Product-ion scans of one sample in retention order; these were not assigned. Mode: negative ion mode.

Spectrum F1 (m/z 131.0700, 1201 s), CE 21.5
68.911:999
70.982:31
85.065:89
87.044:214
98.938:36
99.924:325
113.925:998

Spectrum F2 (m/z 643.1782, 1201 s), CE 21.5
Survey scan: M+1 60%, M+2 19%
52.073:29
100.932:236
115.919:567
132.922:28
158.974:999
159.879:28
402.436:25
403.379:25
418.101:28

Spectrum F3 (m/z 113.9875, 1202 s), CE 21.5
57.033:32
59.049:40
68.994:999
69.998:861
97.930:345
113.987:162

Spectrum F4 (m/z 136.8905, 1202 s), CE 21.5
93.033:211
108.898:18
136.890:999

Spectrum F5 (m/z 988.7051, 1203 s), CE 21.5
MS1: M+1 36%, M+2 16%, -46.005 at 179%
71.023:118
163.032:999
164.036:165
394.299:25
420.411:25
942.698:167

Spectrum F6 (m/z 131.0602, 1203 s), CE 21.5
69.989:19
85.064:49
87.044:129
94.917:24
98.938:51
99.924:200
113.925:753
131.060:999

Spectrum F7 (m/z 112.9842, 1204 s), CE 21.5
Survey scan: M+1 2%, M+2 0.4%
68.994:999
112.984:101

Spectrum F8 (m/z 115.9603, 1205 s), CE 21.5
99.924:999

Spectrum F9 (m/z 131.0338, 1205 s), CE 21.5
57.015:37
68.949:357
68.953:564
85.064:79
87.044:196
98.938:56
99.924:281
113.925:999
131.034:48

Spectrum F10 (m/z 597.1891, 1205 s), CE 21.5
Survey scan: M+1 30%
70.882:102
70.886:236
100.932:193
112.984:133
113.135:57
115.919:485
158.974:999
201.232:52
356.980:58
394.476:60
421.336:55

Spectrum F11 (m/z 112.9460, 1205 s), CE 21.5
68.994:999

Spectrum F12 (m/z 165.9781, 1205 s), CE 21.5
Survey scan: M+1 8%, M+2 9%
57.974:6
134.006:11
165.978:999

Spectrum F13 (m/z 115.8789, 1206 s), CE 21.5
99.924:999
115.878:45

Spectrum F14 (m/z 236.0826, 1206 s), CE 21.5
70.882:390
70.885:133
87.924:78
91.930:224
103.919:253
133.977:76
135.993:74
145.930:116
174.008:180
176.024:651
178.040:999
194.035:75
203.941:158
204.940:194
236.083:256

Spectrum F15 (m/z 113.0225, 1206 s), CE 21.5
68.994:999

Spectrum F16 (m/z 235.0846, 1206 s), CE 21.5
90.932:760
102.932:283
106.927:195
128.984:356
145.016:999
146.959:586
160.891:404
173.011:187
176.023:180
202.939:516

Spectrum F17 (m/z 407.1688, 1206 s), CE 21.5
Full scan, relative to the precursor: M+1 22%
68.994:61
110.992:58
112.984:999
192.913:57
199.826:68
207.925:65
290.927:59
376.116:65

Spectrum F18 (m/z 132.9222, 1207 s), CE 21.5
100.932:82
115.919:999
116.920:48
132.922:204

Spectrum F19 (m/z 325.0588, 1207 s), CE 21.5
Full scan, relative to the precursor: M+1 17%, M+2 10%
71.039:11
161.017:12
162.025:312
163.032:161
325.059:999

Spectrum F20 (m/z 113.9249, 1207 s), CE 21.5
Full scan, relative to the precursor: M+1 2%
59.049:18
68.994:380
69.998:339
97.930:140
113.925:999

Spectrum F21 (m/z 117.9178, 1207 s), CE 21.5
70.970:32
99.924:999
100.925:138
101.923:47
117.918:386

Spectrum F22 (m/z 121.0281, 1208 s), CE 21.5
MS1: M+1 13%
50.914:32
94.028:37
121.028:999

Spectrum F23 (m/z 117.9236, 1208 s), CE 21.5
99.924:563
100.924:89
101.923:29
117.927:999

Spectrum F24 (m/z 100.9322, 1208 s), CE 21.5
69.961:34
100.932:999

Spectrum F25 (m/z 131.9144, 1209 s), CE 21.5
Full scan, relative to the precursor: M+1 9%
99.924:71
100.932:64
115.919:999

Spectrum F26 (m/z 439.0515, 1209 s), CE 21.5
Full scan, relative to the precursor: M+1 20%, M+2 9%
68.994:52
112.984:739
150.874:46
225.959:50
325.022:76
325.059:999
342.893:51
436.446:53

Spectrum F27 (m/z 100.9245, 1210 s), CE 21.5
99.924:278
100.902:7
100.925:297
100.932:999
100.966:10

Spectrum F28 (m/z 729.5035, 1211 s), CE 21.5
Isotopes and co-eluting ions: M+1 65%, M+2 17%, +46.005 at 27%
52.996:13
53.932:10
61.987:18
73.994:10
81.053:19
81.058:59
145.008:11
147.055:30
163.033:118
177.841:13
260.012:10
287.122:12
333.127:14
701.510:31
729.503:999

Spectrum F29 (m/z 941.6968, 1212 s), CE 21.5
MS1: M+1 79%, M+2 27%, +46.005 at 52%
163.032:999
941.698:33

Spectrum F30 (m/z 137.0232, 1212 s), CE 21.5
61.026:62
64.903:70
93.033:999
108.021:153
137.023:985

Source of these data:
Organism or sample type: Solanum lycopersicum
Mass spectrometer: Thermo Q Exactive Plus Orbitrap
Extract: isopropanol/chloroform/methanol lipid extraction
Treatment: control (no waterlogging)
Strain: Moneymaker
Method: C30 reversed phase, negative mode
Material: roots
Dataset: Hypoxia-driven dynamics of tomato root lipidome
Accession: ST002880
